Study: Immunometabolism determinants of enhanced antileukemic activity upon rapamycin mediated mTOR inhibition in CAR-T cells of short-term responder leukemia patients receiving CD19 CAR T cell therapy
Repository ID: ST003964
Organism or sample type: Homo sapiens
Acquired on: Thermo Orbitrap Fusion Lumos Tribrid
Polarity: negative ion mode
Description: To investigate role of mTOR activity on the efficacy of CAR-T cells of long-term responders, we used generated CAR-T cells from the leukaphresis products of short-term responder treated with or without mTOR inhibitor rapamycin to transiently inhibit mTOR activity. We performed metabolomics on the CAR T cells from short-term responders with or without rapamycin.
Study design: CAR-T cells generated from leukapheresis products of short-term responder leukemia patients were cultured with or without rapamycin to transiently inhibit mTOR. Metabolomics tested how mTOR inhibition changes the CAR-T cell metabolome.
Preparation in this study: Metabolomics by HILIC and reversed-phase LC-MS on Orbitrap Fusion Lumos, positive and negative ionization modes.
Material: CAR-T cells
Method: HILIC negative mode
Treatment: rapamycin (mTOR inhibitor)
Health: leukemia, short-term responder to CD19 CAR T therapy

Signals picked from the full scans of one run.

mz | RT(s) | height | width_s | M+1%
287.9697 | 113 | 7.9e4 | 9 | -
144.0666 | 113 | 7.1e4 | 76 | -
115.0260 | 113 | 5.1e4 | 85 | -
173.1183 | 113 | 4.9e5 | 11 | 10
196.9944 | 113 | 1.8e5 | 87 | -
180.0337 | 113 | 8.7e4 | 102 | -
236.9713 | 113 | 5.0e4 | 218 | -
225.1133 | 113 | 4.1e4 | 22 | -
263.9498 | 114 | 3.8e5 | 144 | -
299.9577 | 114 | 5.3e4 | 195 | -
174.9540 | 114 | 5.2e4 | 52 | -
341.2697 | 114 | 4.8e4 | 80 | -
173.0042 | 115 | 7.7e4 | 71 | -
329.1525 | 115 | 6.6e4 | 80 | -
114.9206 | 115 | 5.6e4 | 9 | -
255.1603 | 116 | 4.2e4 | 53 | -
158.9313 | 116 | 5.5e4 | 5 | -
748.5293 | 116 | 4.4e4 | 34 | -
288.9885 | 117 | 1.4e5 | 14 | -
271.9630 | 117 | 1.1e5 | 81 | -
288.0292 | 117 | 5.3e4 | 16 | -
288.9805 | 117 | 4.2e4 | 41 | -
143.0714 | 117 | 3.0e5 | 80 | -
243.1602 | 117 | 1.3e5 | 20 | -
447.1346 | 117 | 9.4e4 | 51 | -
432.9538 | 117 | 8.7e4 | 345 | -
269.1313 | 117 | 6.8e4 | 7 | -
257.1031 | 117 | 4.5e4 | 71 | -
194.9886 | 117 | 4.2e4 | 34 | -
241.0725 | 118 | 6.2e4 | 7 | -
228.0640 | 118 | 4.0e4 | 5 | -
114.0656 | 119 | 1.2e5 | 8 | -
116.9326 | 119 | 1.2e5 | 12 | -
288.0096 | 119 | 8.6e4 | 3 | -
112.9935 | 119 | 4.7e4 | 9 | -
287.9697 | 119 | 7.0e4 | 6 | -
246.9842 | 119 | 4.6e4 | 16 | -
361.0569 | 119 | 4.5e4 | 7 | -
228.1605 | 120 | 3.3e5 | 8 | 15
135.0451 | 120 | 1.8e5 | 14 | -
112.9896 | 120 | 1.3e5 | 28 | -
341.9661 | 120 | 1.2e5 | 66 | -
214.0792 | 120 | 1.1e5 | 7 | -
116.9724 | 120 | 1.0e5 | 70 | -
114.9204 | 120 | 5.9e4 | 5 | -
158.9462 | 120 | 7.1e4 | 24 | -
88.0150 | 120 | 4.2e4 | 33 | -
245.1031 | 121 | 8.5e4 | 134 | -
198.1136 | 121 | 5.6e4 | 20 | -
88.9881 | 121 | 5.3e4 | 126 | -
111.0452 | 121 | 4.8e4 | 82 | -
92.9749 | 122 | 4.4e4 | 31 | -
287.9793 | 122 | 2.9e5 | 51 | -
112.9810 | 122 | 8.8e4 | 3 | -
264.9508 | 122 | 4.7e4 | 70 | -
265.9469 | 123 | 1.3e5 | 76 | -
140.0353 | 123 | 4.5e4 | 39 | -
271.1915 | 123 | 4.4e4 | 22 | -
278.1762 | 123 | 4.2e4 | 39 | -
333.1112 | 124 | 1.7e5 | 11 | -
369.9974 | 124 | 8.9e4 | 70 | -
163.0612 | 124 | 7.2e4 | 15 | -
744.5568 | 124 | 6.1e4 | 46 | -
161.0455 | 124 | 4.1e4 | 28 | -
195.0448 | 124 | 1.6e5 | 219 | -
337.2363 | 124 | 9.1e4 | 81 | -
221.0308 | 124 | 7.3e4 | 78 | -
114.9205 | 124 | 5.7e4 | 7 | -
335.1083 | 124 | 5.0e4 | 13 | -
92.9281 | 124 | 4.6e4 | 43 | -
237.1088 | 125 | 1.0e5 | 334 | -
263.0231 | 125 | 7.3e4 | 13 | -
234.1581 | 125 | 4.1e4 | 73 | -
116.9334 | 125 | 1.1e5 | 7 | -
90.0278 | 125 | 4.1e4 | 14 | -
238.9129 | 126 | 4.5e4 | 54 | -
80.9652 | 126 | 4.2e4 | 4 | -
116.9332 | 127 | 1.1e5 | 19 | -
166.0509 | 129 | 1.6e5 | 12 | -
159.1027 | 129 | 1.3e5 | 18 | -
357.1557 | 129 | 3.1e5 | 10 | 18
352.2131 | 129 | 1.8e5 | 337 | -
133.9918 | 129 | 1.7e5 | 13 | -
375.1791 | 129 | 1.2e5 | 71 | -
239.0670 | 129 | 7.2e4 | 131 | -
314.9281 | 129 | 4.6e4 | 41 | -
113.9943 | 130 | 7.7e4 | 167 | -
371.0661 | 131 | 7.0e4 | 84 | -
328.1683 | 131 | 5.1e4 | 77 | -
286.8884 | 131 | 4.5e4 | 14 | -
248.0801 | 131 | 1.9e5 | 93 | -
288.9886 | 131 | 1.5e5 | 25 | -
759.5818 | 131 | 7.2e4 | 5 | -
734.5355 | 131 | 5.5e4 | 5 | -
699.5618 | 131 | 4.9e4 | 3 | -
114.9203 | 131 | 4.4e4 | 10 | -
116.9330 | 132 | 1.2e5 | 5 | -
214.1448 | 133 | 1.5e5 | 10 | -
758.5800 | 133 | 1.4e5 | 6 | -
698.5587 | 133 | 1.2e5 | 5 | -
305.9868 | 133 | 6.5e4 | 79 | -
221.0819 | 133 | 4.2e4 | 10 | -
225.1132 | 133 | 4.1e4 | 5 | -
232.9247 | 133 | 2.1e5 | 71 | -
114.9493 | 133 | 1.7e5 | 212 | -
130.9573 | 133 | 6.0e4 | 39 | -
293.1953 | 133 | 4.5e4 | 24 | -
283.9632 | 134 | 6.1e4 | 115 | -
401.0337 | 134 | 4.9e4 | 21 | -
452.4112 | 134 | 4.1e4 | 58 | -
112.9991 | 135 | 1.2e5 | 36 | -
145.0506 | 136 | 1.1e5 | 56 | -
112.9810 | 136 | 8.5e4 | 13 | -
116.9236 | 136 | 8.2e4 | 12 | -
89.0213 | 136 | 4.9e4 | 72 | -
379.2521 | 136 | 1.2e5 | 73 | -
275.1499 | 136 | 5.4e4 | 20 | -
292.9460 | 136 | 4.3e4 | 18 | -
97.9314 | 136 | 4.1e4 | 11 | -
113.0357 | 136 | 4.0e4 | 11 | -
112.9816 | 137 | 1.0e5 | 14 | -
116.9244 | 137 | 8.6e4 | 18 | -
133.0143 | 137 | 4.2e4 | 56 | -
285.8880 | 137 | 1.6e5 | 142 | 24
216.8537 | 137 | 1.0e5 | 154 | -
263.9399 | 138 | 4.7e5 | 86 | -
116.0100 | 138 | 1.2e5 | 40 | -
158.9313 | 138 | 7.1e4 | 21 | -
116.9249 | 139 | 9.0e4 | 7 | -
293.1953 | 139 | 4.1e4 | 9 | -
116.9315 | 140 | 1.2e5 | 4 | -
78.9591 | 140 | 4.4e4 | 96 | -
283.2828 | 140 | 4.0e4 | 14 | -
112.9819 | 141 | 9.2e4 | 7 | -
116.9328 | 142 | 1.3e5 | 18 | -
229.1445 | 142 | 1.0e5 | 44 | -
248.5817 | 142 | 6.2e4 | 85 | -
187.0612 | 142 | 5.1e4 | 354 | -
76.9700 | 142 | 1.3e5 | 210 | -
114.9206 | 142 | 6.5e4 | 12 | -
133.0506 | 142 | 4.3e4 | 17 | -
288.0095 | 143 | 1.2e5 | 23 | -
222.0772 | 143 | 4.3e4 | 40 | -
323.9612 | 144 | 1.0e5 | 74 | -
260.9967 | 145 | 4.6e4 | 96 | -
258.8643 | 145 | 4.1e4 | 41 | -
333.1558 | 145 | 4.0e4 | 52 | -
419.2572 | 146 | 1.4e5 | 9 | 25
114.9206 | 147 | 6.4e4 | 6 | -
288.0294 | 148 | 5.1e4 | 7 | -
256.9611 | 148 | 1.2e5 | 71 | -
762.5081 | 149 | 4.3e4 | 17 | -
264.9402 | 150 | 7.0e4 | 78 | -
225.1497 | 150 | 4.4e4 | 45 | -
172.0979 | 150 | 4.3e4 | 92 | -
158.9468 | 151 | 8.2e4 | 19 | -
271.1915 | 151 | 4.5e4 | 45 | -
215.1652 | 151 | 4.4e4 | 47 | -
114.9204 | 151 | 6.1e4 | 4 | -
150.0019 | 151 | 4.5e4 | 86 | -
243.1602 | 152 | 1.3e5 | 34 | -
143.1077 | 152 | 4.2e4 | 5 | -
788.5242 | 153 | 6.6e4 | 24 | -
133.0142 | 153 | 4.1e4 | 18 | -
112.9811 | 154 | 9.4e4 | 12 | -
391.2256 | 154 | 7.5e4 | 10 | -
200.1292 | 154 | 4.9e4 | 10 | -
261.1343 | 155 | 3.8e5 | 13 | 14
112.9895 | 155 | 1.4e5 | 19 | -
786.5092 | 155 | 6.2e4 | 22 | -
288.0292 | 155 | 4.7e4 | 15 | -
86.0248 | 155 | 1.2e5 | 56 | -
145.0870 | 155 | 8.9e4 | 31 | -
116.9247 | 155 | 8.2e4 | 10 | -
158.9331 | 156 | 6.7e4 | 19 | -
110.0248 | 156 | 4.6e4 | 114 | -
186.1136 | 156 | 7.5e4 | 57 | -
114.9203 | 156 | 7.0e4 | 15 | -
765.5275 | 156 | 4.3e4 | 16 | -
116.9336 | 157 | 1.8e5 | 15 | -
245.8450 | 157 | 7.7e4 | 32 | -
121.0139 | 157 | 4.9e4 | 67 | -
222.0772 | 157 | 4.3e4 | 27 | -
169.8340 | 157 | 4.0e4 | 18 | -
317.1607 | 158 | 5.3e4 | 86 | -
790.5398 | 158 | 5.0e4 | 19 | -
92.9750 | 158 | 4.0e4 | 25 | -
168.9994 | 158 | 4.4e4 | 15 | -
150.0561 | 159 | 1.5e5 | 18 | -
169.0700 | 159 | 7.1e4 | 15 | -
158.0612 | 159 | 6.9e4 | 17 | -
246.9843 | 159 | 4.8e4 | 56 | -
92.9762 | 159 | 4.5e4 | 8 | -
134.8653 | 159 | 4.0e5 | 36 | -
180.9568 | 159 | 3.3e5 | 51 | -
125.8999 | 159 | 2.6e5 | 40 | -
247.8429 | 159 | 8.8e4 | 30 | -
249.8407 | 159 | 4.8e4 | 14 | -
217.1081 | 159 | 4.4e4 | 78 | -
223.7983 | 160 | 2.2e5 | 34 | -
